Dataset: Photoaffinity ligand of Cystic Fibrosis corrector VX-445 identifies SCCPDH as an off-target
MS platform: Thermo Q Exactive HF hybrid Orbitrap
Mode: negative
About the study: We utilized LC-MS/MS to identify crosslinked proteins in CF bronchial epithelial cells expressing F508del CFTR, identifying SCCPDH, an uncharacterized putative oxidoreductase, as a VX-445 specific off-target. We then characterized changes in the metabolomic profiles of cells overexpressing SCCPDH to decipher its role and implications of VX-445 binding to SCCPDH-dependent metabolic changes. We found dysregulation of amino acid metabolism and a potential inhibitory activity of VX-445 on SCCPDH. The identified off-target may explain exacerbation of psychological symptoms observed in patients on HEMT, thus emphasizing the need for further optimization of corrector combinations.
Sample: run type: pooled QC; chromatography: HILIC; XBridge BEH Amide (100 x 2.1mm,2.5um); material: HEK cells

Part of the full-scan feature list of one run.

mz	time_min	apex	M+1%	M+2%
403.066	1.19	7.1e4	-	-
581.141	1.19	3.9e4	-	-
825.110	1.19	3.8e4	50	-
447.092	1.19	3.6e4	-	-
149.009	1.20	1.1e5	-	-
507.121	1.20	2.9e4	-	-
596.228	1.21	9.1e4	28	-
473.283	1.21	8.6e4	32	-
315.075	1.21	5.9e4	-	-
166.040	1.21	4.8e4	-	-
729.179	1.21	4.0e4	73	-
387.097	1.21	2.6e4	-	-
250.145	1.21	2.6e4	-	-
195.999	1.22	2.2e5	-	-
91.022	1.22	9.6e4	-	-
419.051	1.22	7.5e4	30	32
421.227	1.22	7.2e4	-	-
521.083	1.22	6.3e4	53	-
655.161	1.22	3.9e4	65	49
803.199	1.22	3.6e4	-	-
359.084	1.22	3.3e4	-	-
493.069	1.22	3.1e4	-	-
195.003	1.22	3.1e4	-	-
371.066	1.23	1.6e5	23	17
314.078	1.23	9.2e4	-	-
170.027	1.23	7.3e4	-	-
297.243	1.23	7.2e4	-	-
241.056	1.23	6.7e4	-	-
98.949	1.23	6.3e4	-	-
345.032	1.23	5.4e4	-	-
224.027	1.23	4.8e4	-	-
337.206	1.23	4.4e4	-	-
225.025	1.23	4.0e4	-	-
389.077	1.23	3.9e4	-	-
435.082	1.23	3.6e4	-	-
565.287	1.23	3.5e4	-	-
407.156	1.23	2.6e4	-	-
581.048	1.23	2.5e4	-	-
447.064	1.24	2.3e5	36	29
167.836	1.24	9.3e4	-	-
279.164	1.24	8.7e4	-	-
553.251	1.24	7.6e4	28	-
247.044	1.24	5.7e4	-	-
255.196	1.24	4.0e4	-	-
269.212	1.24	3.9e4	-	-
285.065	1.24	3.3e4	-	-
208.098	1.24	2.7e4	-	-
327.254	1.24	2.6e4	-	-
199.805	1.25	1.7e5	-	-
106.041	1.25	1.7e5	-	-
309.174	1.25	1.4e5	13	-
257.819	1.25	1.3e5	-	-
255.822	1.25	1.3e5	-	-
225.007	1.25	1.0e5	-	-
479.214	1.25	8.7e4	24	-
240.058	1.25	7.9e4	-	-
353.200	1.25	7.3e4	-	-
298.046	1.25	6.6e4	-	-
315.058	1.25	5.0e4	-	-
207.139	1.25	4.9e4	-	-
90.010	1.25	4.8e4	-	-
299.259	1.25	4.8e4	-	-
507.029	1.25	4.8e4	42	-
293.050	1.25	4.4e4	-	-
155.143	1.25	4.3e4	-	-
497.025	1.25	4.2e4	-	-
299.044	1.25	3.9e4	-	-
381.232	1.25	3.8e4	-	-
581.282	1.25	3.7e4	-	-
627.288	1.25	3.4e4	-	-
511.079	1.25	3.2e4	-	-
535.240	1.25	3.2e4	-	-
230.988	1.25	3.1e4	-	-
283.264	1.25	3.0e4	-	-
421.030	1.25	2.9e4	-	-
295.155	1.25	2.8e4	-	-
344.979	1.25	2.7e4	-	-
311.223	1.25	2.6e4	-	-
96.960	1.25	2.6e4	-	-
417.211	1.26	1.6e5	26	-
537.256	1.26	1.3e5	29	-
435.223	1.26	7.6e4	-	-
465.198	1.26	5.8e4	-	-
313.239	1.26	5.3e4	-	-
249.149	1.26	4.8e4	-	-
357.015	1.26	3.8e4	-	-
451.022	1.26	3.5e4	-	-
593.282	1.26	2.8e4	-	-
505.229	1.26	2.6e4	-	-
463.219	1.26	2.1e5	22	-
391.161	1.26	9.5e4	-	-
213.149	1.26	8.4e4	-	-
509.224	1.26	8.3e4	29	-
493.230	1.26	7.9e4	-	-
521.261	1.26	7.5e4	-	-
253.144	1.26	6.7e4	-	-
271.228	1.26	6.6e4	-	-
283.080	1.26	6.3e4	-	-
423.188	1.26	5.3e4	-	-
285.207	1.26	5.0e4	-	-
451.183	1.26	4.8e4	-	-
475.218	1.26	4.7e4	-	-
491.214	1.26	4.6e4	-	-
397.226	1.26	4.6e4	-	-
259.816	1.26	4.4e4	-	-
595.298	1.26	4.4e4	-	-
451.219	1.26	4.4e4	-	-
431.193	1.26	3.7e4	-	-
283.192	1.26	3.6e4	-	-
270.171	1.26	3.3e4	-	-
244.985	1.26	3.0e4	-	-
525.255	1.26	3.0e4	-	-
346.996	1.26	2.9e4	-	-
343.213	1.26	2.8e4	-	-
209.154	1.26	2.7e4	-	-
361.063	1.26	2.7e4	-	-
161.079	1.26	2.6e4	-	-
545.025	1.26	2.6e4	-	-
419.193	1.28	1.3e5	25	-
447.224	1.28	9.7e4	25	-
389.182	1.28	9.7e4	-	-
373.187	1.28	7.0e4	-	-
239.092	1.28	6.0e4	-	-
449.203	1.28	5.6e4	-	-
509.259	1.28	4.8e4	-	-
269.176	1.28	4.1e4	-	-
201.802	1.28	4.1e4	-	-
447.187	1.28	3.9e4	-	-
413.006	1.28	3.9e4	-	-
549.256	1.28	3.8e4	-	-
193.087	1.28	3.6e4	-	-
461.203	1.28	3.5e4	-	-
519.245	1.28	3.2e4	-	-
377.182	1.28	2.8e4	-	-
499.022	1.28	2.8e4	-	-
525.019	1.28	2.6e4	-	-
479.034	1.28	2.6e4	-	-
583.298	1.28	2.6e4	-	-
100.933	1.29	1.1e5	-	-
241.144	1.29	8.3e4	-	-
130.992	1.29	5.9e4	-	-
368.999	1.29	5.9e4	-	-
611.293	1.29	5.2e4	-	-
315.137	1.29	4.6e4	-	-
199.134	1.29	4.2e4	-	-
437.061	1.29	4.1e4	-	-
505.266	1.29	4.1e4	-	-
403.162	1.29	4.1e4	-	-
449.043	1.29	3.9e4	-	-
315.181	1.29	3.9e4	-	-
271.192	1.29	3.5e4	-	-
385.011	1.29	3.5e4	-	-
440.999	1.29	3.4e4	-	-
477.198	1.29	3.3e4	-	-
433.172	1.29	2.8e4	-	-
489.234	1.29	2.8e4	-	-
393.000	1.29	2.8e4	-	-
183.012	1.29	2.7e4	-	-
507.245	1.29	2.6e4	-	-
491.250	1.29	2.6e4	-	-
243.160	1.30	1.3e5	-	-
211.097	1.30	9.9e4	-	-
403.197	1.30	8.7e4	-	-
215.165	1.30	6.7e4	-	-
183.004	1.30	6.5e4	-	-
477.234	1.30	6.4e4	-	-
243.124	1.30	5.8e4	-	-
377.146	1.30	5.4e4	-	-
431.229	1.30	5.3e4	-	-
433.208	1.30	4.9e4	-	-
418.997	1.30	4.7e4	-	-
329.161	1.30	4.7e4	-	-
405.177	1.30	4.6e4	-	-
483.009	1.30	4.5e4	-	-
417.177	1.30	3.8e4	-	-
461.240	1.30	3.5e4	-	-
128.996	1.30	3.5e4	-	-
359.171	1.30	3.4e4	-	-
301.166	1.30	3.4e4	-	-
111.044	1.30	3.4e4	-	-
451.039	1.30	3.2e4	-	-
255.160	1.30	3.1e4	-	-
341.161	1.30	3.1e4	-	-
551.271	1.30	3.0e4	-	-
283.155	1.30	2.9e4	-	-
285.134	1.30	2.8e4	-	-
211.134	1.30	2.7e4	-	-
269.006	1.30	2.7e4	-	-
565.249	1.30	2.7e4	-	-
523.239	1.30	2.6e4	-	-
283.119	1.30	2.6e4	-	-
495.009	1.30	2.6e4	-	-
387.166	1.30	2.6e4	-	-
219.030	1.31	1.3e5	-	-
361.151	1.31	8.9e4	-	-
93.009	1.31	7.4e4	-	-
375.166	1.31	6.6e4	-	-
309.153	1.31	5.1e4	-	-
185.118	1.31	4.6e4	-	-
151.039	1.31	4.5e4	-	-
